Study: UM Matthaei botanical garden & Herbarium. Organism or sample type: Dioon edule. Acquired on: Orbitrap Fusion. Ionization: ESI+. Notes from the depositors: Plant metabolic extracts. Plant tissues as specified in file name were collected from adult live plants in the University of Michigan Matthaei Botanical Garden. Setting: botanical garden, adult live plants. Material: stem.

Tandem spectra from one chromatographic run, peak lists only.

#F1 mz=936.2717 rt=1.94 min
#Ion m/z  Abund
358.128  100
936.272  15
341.102  14
179.070  11
316.118  11
476.134  10
191.070  10
163.039  9
340.117  9
196.096  7
208.097  6
766.211  6
323.091  5
313.107  5
322.107  4
70.066  4
247.060  3
235.144  3
123.044  3
328.118  3
409.093  2
190.086  2

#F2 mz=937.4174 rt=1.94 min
#Ion m/z  Abund
235.144  100
358.128  80
359.131  49
147.044  19
218.117  12
767.215  10
341.098  7
251.139  7
477.136  6
342.104  6
316.118  5
179.070  5
163.039  5
476.136  4
340.118  4
191.070  4
323.092  4
196.097  4
647.192  4
766.213  3
317.123  3
208.097  2

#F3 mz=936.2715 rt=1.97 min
#Ion m/z  Abund
358.128  100
341.102  16
936.262  12
196.096  8
476.136  8
191.071  6
323.094  6
208.097  6
766.207  5
163.040  5
316.116  5
356.109  4
310.798  4
340.115  4
328.120  4
868.851  4
154.878  4

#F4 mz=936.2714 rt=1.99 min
#Ion m/z  Abund
358.128  100
341.102  13
191.070  12
936.260  10
316.115  8
340.118  8
801.321  7
375.154  6
311.093  6
548.002  6
405.012  6

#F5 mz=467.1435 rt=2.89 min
#Ion m/z  Abund
279.075  100
297.086  20
421.135  18
467.140  18
363.096  16
261.064  14
439.148  10
307.069  8
349.115  8
371.101  7
312.266  4
219.018  4
324.275  4
296.840  3
136.957  3

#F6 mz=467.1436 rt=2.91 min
#Ion m/z  Abund
279.075  100
421.136  32
261.064  19
467.141  15
297.085  15
363.096  15
349.118  13
439.146  12
371.101  10
307.069  5
237.027  4
125.829  4
323.054  3
105.907  3
66.938  3
126.003  3

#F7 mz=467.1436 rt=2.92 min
#Ion m/z  Abund
279.075  100
467.145  20
421.137  19
297.085  17
363.097  15
261.064  13
439.147  8
371.101  8
349.115  7
364.419  6
307.070  6
277.108  5
57.893  4
67.037  4

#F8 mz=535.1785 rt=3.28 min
#Ion m/z  Abund
535.178  100
373.124  19
84.081  14
329.327  3
434.357  3
276.904  3
270.023  2
72.976  2
56.930  2

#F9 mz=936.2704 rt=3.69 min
#Ion m/z  Abund
358.128  100
936.268  36
316.118  27
179.070  23
196.096  19
476.134  16
163.039  16
766.215  14
340.118  13
208.097  9
341.103  9
323.092  9
322.107  6
123.044  5
70.066  5
161.060  5
462.118  5
191.071  5
314.101  3
409.092  3
135.045  3
190.086  3

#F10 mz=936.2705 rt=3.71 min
#Ion m/z  Abund
358.128  100
936.269  19
179.070  13
316.116  12
766.219  10
191.070  9
341.100  9
476.132  8
340.116  8
660.681  8
196.096  8
697.977  6
70.066  6
117.025  6
68.938  5

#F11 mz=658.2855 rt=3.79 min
#Ion m/z  Abund
137.060  100
496.233  60
658.286  44
343.153  16
316.154  15
163.075  12
181.086  12
85.029  3
508.557  3
63.085  2

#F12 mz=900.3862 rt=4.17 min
#Ion m/z  Abund
137.060  100
315.121  25
181.086  23
297.111  17
205.087  15
341.139  14
311.127  14
285.112  14
179.070  13
359.150  13
161.060  12
217.087  8
163.075  8
151.075  7
175.076  7
329.137  5
323.129  4
187.076  4
504.518  3
812.548  3
450.878  3
204.246  3

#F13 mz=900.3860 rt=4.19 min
#Ion m/z  Abund
137.060  100
181.085  21
297.110  17
315.123  15
205.086  14
311.127  14
163.075  11
341.138  11
285.111  11
179.070  10
161.059  9
359.149  7
187.075  7
217.085  6
329.137  5
323.128  4
190.096  4
191.070  4
320.100  4
151.075  3
133.028  3
147.045  3

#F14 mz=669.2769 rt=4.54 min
#Ion m/z  Abund
305.113  100
426.202  48
430.160  40
235.108  28
500.166  27
263.102  12
621.252  10
444.214  9
456.213  6
452.180  6
178.049  4
669.272  4
152.071  4
287.102  3
651.272  3
603.241  3
474.223  3
547.626  3
196.061  3
397.334  3
97.009  3

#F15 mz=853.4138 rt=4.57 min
#Ion m/z  Abund
452.181  100
686.317  90
823.403  48
853.413  43
716.330  30
482.192  28
589.266  22
406.178  12
147.044  11
619.274  10
436.187  7
218.117  7
660.332  6
217.133  6
573.273  6
713.119  5
570.024  5
390.178  4
235.144  4
630.251  4
104.867  4
150.084  4

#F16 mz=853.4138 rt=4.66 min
#Ion m/z  Abund
452.181  100
686.316  87
853.412  49
823.403  40
716.331  33
482.189  27
690.348  21
660.340  15
406.175  15
589.266  14
619.271  10
147.044  9
436.185  8
527.262  6
418.172  5
217.134  5
218.118  4
567.044  4
390.184  4
167.889  4
168.021  4
408.191  4

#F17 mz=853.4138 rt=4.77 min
#Ion m/z  Abund
690.351  100
660.339  69
853.405  24
716.326  19
686.316  18
426.201  12
745.813  12
452.182  11
456.211  9
839.045  8
825.895  7
243.729  6
82.899  6

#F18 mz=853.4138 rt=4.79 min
#Ion m/z  Abund
690.349  100
660.338  70
853.409  16
716.329  15
426.201  14
686.315  13
456.214  10
823.401  4
482.191  4
452.183  4
147.044  2
619.278  2

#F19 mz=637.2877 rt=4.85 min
#Ion m/z  Abund
305.113  100
607.278  61
426.203  48
619.272  27
589.264  25
444.210  21
637.281  19
482.190  17
468.177  16
164.070  15
261.086  15
452.182  13
398.170  11
331.092  11
263.103  10
546.681  9
408.191  8
586.161  8
137.874  7
205.135  7
188.006  6
72.074  5

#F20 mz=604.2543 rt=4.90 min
#Ion m/z  Abund
457.199  100
336.163  35
439.192  32
179.049  30
354.174  19
293.120  17
329.116  17
233.058  14
162.022  11
529.222  10
308.089  9
364.157  8
181.086  8
261.149  8
279.158  7
421.180  7
593.997  7
467.203  6
168.873  6
173.029  6
98.993  6

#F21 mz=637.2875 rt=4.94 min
#Ion m/z  Abund
452.181  100
305.113  88
589.265  62
426.204  36
164.070  30
470.192  26
607.275  26
482.192  23
261.087  23
444.212  20
468.174  18
398.168  18
287.102  15
181.097  15
263.102  15
571.255  12
450.164  11
307.127  11
619.274  11
438.201  10
434.172  9
191.081  9

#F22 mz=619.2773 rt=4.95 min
#Ion m/z  Abund
452.182  100
261.087  95
482.192  88
619.275  82
434.172  63
398.173  32
571.255  31
589.267  24
301.118  12
424.187  12
313.082  11
406.174  8
517.307  7
55.979  4

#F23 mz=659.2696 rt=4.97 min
#Ion m/z  Abund
492.174  100
629.258  91
659.267  84
448.148  72
491.165  27
490.158  12
363.118  7
466.195  6
435.272  5
642.043  4
369.235  4
314.900  4
99.024  3
126.038  3

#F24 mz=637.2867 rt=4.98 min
#Ion m/z  Abund
305.113  100
452.181  71
589.265  61
426.204  41
164.070  33
444.213  30
607.276  29
470.191  26
181.097  18
468.173  16
263.103  16
398.169  16
287.102  13
261.086  13
307.129  12
450.163  12
438.203  11
331.091  11
289.082  11
424.186  10
619.275  9
313.082  9

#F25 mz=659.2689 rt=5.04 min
#Ion m/z  Abund
448.147  100
492.174  85
491.165  40
659.269  37
629.258  22
363.120  7
490.158  5
522.186  4
420.150  4
435.274  4
177.055  3
165.032  3
126.085  2
79.113  2
170.051  2
67.905  2

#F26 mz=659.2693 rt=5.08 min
#Ion m/z  Abund
492.173  100
659.267  89
629.257  85
448.147  76
491.167  40
490.158  9
435.274  8
196.157  7
428.087  6
457.964  6
466.200  6
303.806  5
179.022  5
144.879  5

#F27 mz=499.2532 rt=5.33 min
#Ion m/z  Abund
499.251  100
363.125  55
211.169  17
485.663  7
225.929  6
132.901  5

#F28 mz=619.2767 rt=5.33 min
#Ion m/z  Abund
619.272  100
452.180  79
426.203  43
482.193  39
456.212  36
261.087  26
589.265  23
434.172  16
382.212  14
398.173  11
507.657  7
303.739  7
335.020  7
330.670  6
60.999  6
106.064  6
85.932  5

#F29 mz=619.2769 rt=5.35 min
#Ion m/z  Abund
456.212  100
426.202  94
619.270  88
382.212  28
482.191  28
589.263  21
452.184  16
164.070  7
408.189  4
325.074  3
82.874  3
273.812  3
122.981  3
117.924  3

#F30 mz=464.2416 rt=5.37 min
#Ion m/z  Abund
184.073  100
322.201  20
217.062  6
177.124  6
276.023  5
168.104  5

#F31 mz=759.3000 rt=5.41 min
#Ion m/z  Abund
457.183  100
759.297  42
325.105  30
384.155  13
427.170  7
203.067  7
184.074  7
746.062  6
453.195  6
533.556  6
217.083  6
686.827  6
454.246  5
310.864  5
526.110  5
256.983  5
59.032  4
128.913  4
62.059  4

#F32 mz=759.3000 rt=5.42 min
#Ion m/z  Abund
457.183  100
759.298  50
325.105  27
384.154  17
184.074  9
281.099  7
139.979  6
139.936  6
66.890  5
73.030  5

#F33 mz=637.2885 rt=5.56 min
#Ion m/z  Abund
305.113  100
426.203  42
164.071  21
398.170  18
444.212  17
589.268  12
468.175  8
607.277  8
122.096  8
469.107  7
424.180  7
306.048  7
398.216  6
235.107  6
265.210  6
292.052  6
90.056  5

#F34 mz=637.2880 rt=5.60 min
#Ion m/z  Abund
305.113  100
426.203  50
444.213  23
164.071  16
287.104  11
589.267  9
452.182  7
263.101  5
607.276  4
580.562  4
360.813  4
488.015  4
619.272  4
253.262  4
130.860  3
62.002  3
68.963  3

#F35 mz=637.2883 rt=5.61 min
#Ion m/z  Abund
305.113  100
426.202  46
444.212  20
164.070  15
263.103  9
589.267  8
452.181  8
245.093  6
287.102  5
398.211  4
470.193  4
607.281  3
456.219  3
275.141  3
229.283  2
408.194  2
438.204  2
136.887  2
329.403  2
250.302  2

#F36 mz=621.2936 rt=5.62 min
#Ion m/z  Abund
456.213  100
426.202  55
621.290  45
382.213  21
482.193  9
591.281  9
452.183  5
110.928  4
569.211  4
389.037  4
178.056  4
92.928  4
126.922  4
97.070  4
58.080  3
97.063  3
51.945  3

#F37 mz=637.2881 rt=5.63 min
#Ion m/z  Abund
305.113  100
426.202  45
444.212  22
164.070  14
263.102  10
589.264  10
287.103  9
607.276  7
596.119  6
468.177  5
289.082  5
91.990  5
557.046  5
394.747  4
55.041  3

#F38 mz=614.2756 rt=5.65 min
#Ion m/z  Abund
467.221  100
179.049  60
289.179  50
233.058  48
364.194  45
449.211  34
162.022  33
308.091  19
261.184  17
109.065  13
76.022  13
307.190  13
539.239  12
321.152  12
343.133  10
243.174  9
337.652  8
225.111  8
346.184  7
81.071  6
522.500  6
240.105  6

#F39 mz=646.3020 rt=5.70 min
#Ion m/z  Abund
499.247  100
364.194  42
179.048  33
467.220  27
162.022  22
233.059  21
321.151  19
308.091  16
571.266  13
346.184  13
71.050  12
449.207  10
113.096  9
289.180  9
81.071  8
76.022  7
396.218  7
194.099  6
613.415  6
414.228  6
231.043  6
297.126  6

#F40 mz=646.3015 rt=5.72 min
#Ion m/z  Abund
499.247  100
364.193  39
179.048  28
467.219  26
321.153  15
346.183  12
233.059  12
71.050  11
396.220  11
162.022  9
308.091  9
289.180  8
81.070  7
357.150  7
76.022  6
449.209  6
113.096  6
392.186  5
453.242  5
177.033  4
297.128  4
145.061  4

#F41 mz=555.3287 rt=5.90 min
#Ion m/z  Abund
555.329  100
245.113  46
72.081  44
89.108  23
263.123  22
228.086  14
275.201  13
537.318  9
155.010  7
313.275  6
538.306  6
247.184  4
425.675  4
306.291  4
241.728  4

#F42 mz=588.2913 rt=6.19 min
#Ion m/z  Abund
405.225  100
529.218  37
86.097  12
405.278  5
396.485  5
290.233  4
148.860  4
99.125  4
200.823  4
66.044  3

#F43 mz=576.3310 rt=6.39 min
#Ion m/z  Abund
184.073  100
547.580  7
428.690  7
456.902  7
183.845  7
331.678  6
312.970  6
308.136  6
244.189  6
171.851  6
434.210  5

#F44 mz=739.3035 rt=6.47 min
#Ion m/z  Abund
579.389  100
435.273  74
515.231  62
659.346  40
253.195  16
271.205  12
369.174  9
129.054  6
289.215  6
509.860  5
540.419  5
183.992  5
264.184  5
476.369  4

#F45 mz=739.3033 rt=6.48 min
#Ion m/z  Abund
579.388  100
435.274  74
515.230  55
659.346  34
253.194  19
271.205  17
369.171  9
289.215  8
368.053  6
351.164  5
605.744  5
341.836  5
486.173  5
106.014  5
177.781  5
132.926  4

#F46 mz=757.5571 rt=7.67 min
#Ion m/z  Abund
184.073  100
185.077  13
757.557  11
125.000  2

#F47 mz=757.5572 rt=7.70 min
#Ion m/z  Abund
184.073  100
185.077  13
757.559  13
125.000  2

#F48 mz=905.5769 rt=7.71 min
#Ion m/z  Abund
627.281  100
905.576  68
567.260  51
626.273  45
609.265  10
595.251  6
566.241  5
608.262  4
538.252  4
539.254  3
626.374  3
887.564  3
504.248  2
828.371  2
868.180  2

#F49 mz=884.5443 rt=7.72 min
#Ion m/z  Abund
884.543  100
605.239  36
545.218  35
606.246  28
533.218  18
547.234  13
534.224  9
852.518  7
607.255  7
562.255  6
574.219  4
474.205  3
546.225  3
506.230  3
517.223  2
473.197  2
530.232  2
573.213  2
501.194  1
579.261  1
674.166  1
590.246  1

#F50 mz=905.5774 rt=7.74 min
#Ion m/z  Abund
627.282  100
905.577  75
567.260  58
626.272  46
609.265  10
566.249  6
608.260  5
595.250  5
887.563  4
625.259  3
607.249  3
538.253  2
540.257  2
539.263  2
756.064  2
535.232  2
549.246  2

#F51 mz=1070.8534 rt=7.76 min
#Ion m/z  Abund
496.358  100
1070.851  20
437.285  11
86.097  8
419.273  4

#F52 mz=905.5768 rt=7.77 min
#Ion m/z  Abund
627.280  100
905.578  71
567.260  61
626.271  48
609.265  9
887.554  7
608.260  6
625.265  5
565.239  4
566.250  4
549.241  3
539.254  3
595.253  3
540.260  2
538.255  2

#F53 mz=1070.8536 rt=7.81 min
#Ion m/z  Abund
496.358  100
1070.853  18
437.285  12
86.097  8
419.273  3
575.502  2

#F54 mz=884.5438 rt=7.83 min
#Ion m/z  Abund
884.544  100
545.218  36
605.239  35
606.246  28
533.218  17
547.233  12
534.227  9
852.515  7
607.254  7
562.256  6
574.222  4
506.231  3
473.195  3
546.224  3
474.205  3
517.222  2
530.230  2
573.216  2
500.220  1
579.257  1
590.257  1
867.616  1

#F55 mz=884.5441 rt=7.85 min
#Ion m/z  Abund
884.543  100
605.239  38
545.218  36
606.246  31
533.218  20
547.233  14
534.226  10
562.258  7
852.518  7
607.252  6
474.205  4
473.197  4
574.221  4
517.225  3
506.234  3
530.230  3
546.222  3
573.214  1
747.148  1
500.220  1
579.260  1
548.241  1

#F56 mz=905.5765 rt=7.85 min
#Ion m/z  Abund
627.281  100
905.576  68
567.260  49
626.272  45
609.269  11
538.255  5
625.261  5
566.244  5
595.248  5
887.565  4
608.257  3
539.257  3
599.278  2
533.241  2
549.243  2
548.236  2

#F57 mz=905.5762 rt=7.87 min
#Ion m/z  Abund
627.280  100
905.576  80
567.261  56
626.272  52
609.268  12
608.257  9
539.260  6
887.560  6
595.250  5
566.245  5
625.262  5
538.255  5
607.257  3
504.250  3
549.244  3
535.232  2
320.915  2

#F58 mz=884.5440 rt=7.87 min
#Ion m/z  Abund
884.544  100
545.218  33
605.239  31
606.246  26
533.218  19
547.234  10
534.226  7
562.258  7
852.519  6
607.255  4
574.222  4
506.230  3
473.197  3
474.203  3
530.232  2
517.225  2
546.227  2
783.505  1
573.210  1
608.256  1
505.222  1
818.646  1

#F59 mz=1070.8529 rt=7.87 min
#Ion m/z  Abund
496.358  100
1070.852  16
437.285  12
86.097  9
419.273  4

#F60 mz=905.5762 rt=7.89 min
#Ion m/z  Abund
627.280  100
905.576  68
567.259  49
626.272  48
609.270  9
887.563  8
608.258  8
595.254  7
625.274  4
566.247  4
549.254  4
538.257  3
539.258  3
334.333  3
339.014  2
783.230  2
573.997  2
557.843  2

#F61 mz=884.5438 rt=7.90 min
#Ion m/z  Abund
884.543  100
605.239  38
545.218  34
606.246  27
533.218  19
547.233  11
534.225  11
852.517  8
562.257  6
607.256  5
574.222  4
474.204  3
517.222  3
530.232  3
506.229  3
473.196  3
546.221  2
590.255  1
475.214  1
573.212  1
500.218  1

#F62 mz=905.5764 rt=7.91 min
#Ion m/z  Abund
627.280  100
905.576  75
567.260  56
626.272  52
609.260  11
608.257  10
595.254  7
538.257  6
887.563  6
566.246  5
549.249  5
625.260  5
539.258  5
548.236  4
577.241  4
535.231  3
565.249  3
817.973  3
519.594  3
504.105  3
747.810  3
482.773  2

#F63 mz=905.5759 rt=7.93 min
#Ion m/z  Abund
627.280  100
905.577  72
567.260  49
626.272  42
609.265  14
608.261  6
539.260  6
595.252  6
566.246  5
594.246  4
887.559  4
538.255  3
565.246  3
607.253  3
540.262  3
549.244  3
535.235  3
625.263  3
715.605  2
671.833  2
